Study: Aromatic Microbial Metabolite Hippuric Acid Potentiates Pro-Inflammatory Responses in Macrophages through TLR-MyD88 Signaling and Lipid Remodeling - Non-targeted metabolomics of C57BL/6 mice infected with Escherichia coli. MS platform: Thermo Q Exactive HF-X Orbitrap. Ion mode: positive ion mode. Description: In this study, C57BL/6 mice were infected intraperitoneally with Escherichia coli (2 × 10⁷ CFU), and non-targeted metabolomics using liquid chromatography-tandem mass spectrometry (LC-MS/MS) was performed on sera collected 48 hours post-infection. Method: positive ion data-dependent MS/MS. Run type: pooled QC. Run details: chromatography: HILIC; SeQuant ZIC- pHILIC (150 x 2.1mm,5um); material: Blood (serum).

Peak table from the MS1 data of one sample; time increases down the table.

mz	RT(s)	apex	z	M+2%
248.1684	175	9.6e5	-	-
322.1613	175	9.4e5	-	-
218.1110	175	3.3e5	-	-
195.1233	175	6.5e6	-	-
113.1076	175	5.4e6	-	-
149.0238	175	5.0e6	-	-
104.0709	175	3.9e6	-	-
233.0926	175	1.6e6	1	-
202.1763	175	1.5e6	-	-
278.1505	175	9.6e5	1	-
109.0321	175	5.3e5	-	-
520.3178	175	4.6e5	-	-
277.1036	175	3.7e5	-	-
245.1137	175	3.3e5	-	-
329.0057	175	3.2e5	-	-
297.1451	176	1.5e6	-	-
206.0817	176	9.5e5	-	-
140.1267	176	6.7e5	-	-
251.1395	176	6.1e5	-	-
160.0973	177	7.4e5	-	-
163.0758	177	3.3e5	-	-
104.1073	179	5.7e6	-	-
412.2103	179	5.1e5	-	-
264.2691	179	4.5e5	-	-
180.1599	179	3.4e5	-	-
428.2763	179	3.3e5	-	-
212.1033	180	5.1e6	-	-
104.0709	180	3.5e6	-	-
380.2567	180	1.8e6	1	-
250.0940	180	7.2e5	-	-
139.0506	180	3.2e5	-	-
126.0666	181	3.3e5	-	-
217.1189	181	2.0e6	-	-
262.1766	181	5.7e5	-	-
159.1496	181	3.8e5	-	-
151.0619	182	8.8e5	-	-
112.0760	182	3.7e5	-	-
237.1240	182	3.5e5	-	-
171.1132	183	3.6e6	-	-
142.0867	183	3.1e6	-	-
